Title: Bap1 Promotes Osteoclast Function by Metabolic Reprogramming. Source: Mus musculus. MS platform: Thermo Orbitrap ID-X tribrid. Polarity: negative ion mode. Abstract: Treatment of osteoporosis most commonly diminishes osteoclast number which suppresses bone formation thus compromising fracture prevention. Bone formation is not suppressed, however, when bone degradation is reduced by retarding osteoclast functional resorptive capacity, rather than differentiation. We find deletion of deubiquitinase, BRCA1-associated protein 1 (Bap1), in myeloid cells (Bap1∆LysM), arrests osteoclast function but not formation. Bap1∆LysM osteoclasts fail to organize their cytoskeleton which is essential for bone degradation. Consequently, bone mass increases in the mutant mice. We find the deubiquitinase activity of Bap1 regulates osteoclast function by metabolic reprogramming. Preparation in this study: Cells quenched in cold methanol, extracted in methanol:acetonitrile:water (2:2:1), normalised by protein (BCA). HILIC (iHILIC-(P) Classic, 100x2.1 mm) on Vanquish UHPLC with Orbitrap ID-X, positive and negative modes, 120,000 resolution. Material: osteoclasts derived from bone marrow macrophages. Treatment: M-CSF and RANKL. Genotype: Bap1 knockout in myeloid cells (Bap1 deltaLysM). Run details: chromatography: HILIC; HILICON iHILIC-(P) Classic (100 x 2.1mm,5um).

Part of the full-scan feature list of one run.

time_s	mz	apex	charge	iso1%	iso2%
72	131.035	1.5e4	-	-	-
72	118.041	1.5e4	-	-	-
72	189.077	1.5e4	-	-	-
72	99.009	1.3e4	-	-	-
72	74.991	1.3e4	-	-	-
72	82.030	1.3e4	-	-	-
72	127.040	1.3e4	-	-	-
72	105.046	9.9e3	-	-	-
72	314.172	8.7e3	-	-	-
72	173.045	8.7e3	-	-	-
72	111.045	7.9e3	-	-	-
72	217.072	6.9e3	-	-	-
72	277.129	6.6e3	-	-	-
72	112.040	6.5e3	-	-	-
72	94.030	6.5e3	-	-	-
72	84.009	4.8e3	-	-	-
74	476.279	3.9e4	1	27	-
74	159.085	3.9e4	-	-	-
74	146.028	3.6e4	-	-	-
74	151.040	3.3e4	-	-	-
74	177.023	2.3e4	-	-	-
74	763.563	2.2e4	1	50	-
74	120.057	2.2e4	-	-	-
74	632.321	2.2e4	-	-	-
74	143.035	2.2e4	-	-	-
74	247.119	2.1e4	-	-	-
74	763.556	2.1e4	1	54	-
74	227.104	2.0e4	-	-	-
74	298.177	1.8e4	-	-	-
74	139.007	1.8e4	-	-	-
74	259.119	1.2e4	-	-	-
74	174.023	1.1e4	-	-	-
74	239.140	8.7e3	-	-	-
74	85.004	8.4e3	-	-	-
74	238.109	7.8e3	-	-	-
74	231.088	7.0e3	-	-	-
74	142.041	5.5e3	-	-	-
74	126.056	5.3e3	-	-	-
74	183.077	4.7e3	-	-	-
74	141.020	4.2e3	-	-	-
76	146.908	4.1e4	-	-	-
76	450.263	3.9e4	-	-	-
76	106.041	3.2e4	-	-	-
76	229.145	2.9e4	-	-	-
76	109.041	2.9e4	-	-	-
76	180.034	2.7e4	-	-	-
76	169.062	2.0e4	-	-	-
76	95.025	1.9e4	-	-	-
76	148.906	1.5e4	-	-	-
76	381.214	1.2e4	-	-	-
76	267.091	1.1e4	-	-	-
76	385.209	8.6e3	-	-	-
76	245.093	7.8e3	-	-	-
76	68.996	7.4e3	-	-	-
76	127.051	7.4e3	-	-	-
76	140.035	7.2e3	-	-	-
76	380.182	7.0e3	-	-	-
76	199.061	6.5e3	-	-	-
76	317.161	5.2e3	-	-	-
77	226.552	2.6e4	-	-	-
77	630.343	2.4e4	-	-	-
77	144.045	2.2e4	-	-	-
77	146.025	2.1e4	-	-	-
77	565.362	1.3e4	-	-	-
77	125.036	1.2e4	-	-	-
77	161.045	1.1e4	-	-	-
77	454.112	9.2e3	-	-	-
77	81.046	8.8e3	-	-	-
77	164.072	7.5e3	-	-	-
77	132.057	7.4e3	-	-	-
77	201.124	6.7e3	-	-	-
77	248.080	5.4e3	-	-	-
77	516.275	4.8e3	-	-	-
77	120.066	4.6e3	-	-	-
79	580.326	2.3e4	-	-	-
79	68.014	2.3e4	-	-	-
79	568.362	2.2e4	-	-	-
79	258.146	2.1e4	-	-	-
79	75.009	2.0e4	-	-	-
79	437.268	1.8e4	-	-	-
79	553.306	1.8e4	2	49	-
79	97.041	1.5e4	-	-	-
79	424.247	1.4e4	-	-	-
79	237.135	1.3e4	-	-	-
79	93.046	1.2e4	-	-	-
79	528.275	1.2e4	-	-	-
79	158.046	1.1e4	-	-	-
79	150.002	9.1e3	-	-	-
79	411.225	8.9e3	-	-	-
79	444.210	8.5e3	-	-	-
79	328.151	7.6e3	-	-	-
79	122.025	6.4e3	-	-	-
79	134.036	5.7e3	-	-	-
79	125.024	3.4e3	-	-	-
81	193.108	3.9e4	-	-	-
81	554.346	3.5e4	-	-	-
81	537.332	3.5e4	-	-	-
81	570.341	2.9e4	1	27	-
81	157.062	2.8e4	-	-	-
81	138.056	2.7e4	-	-	-
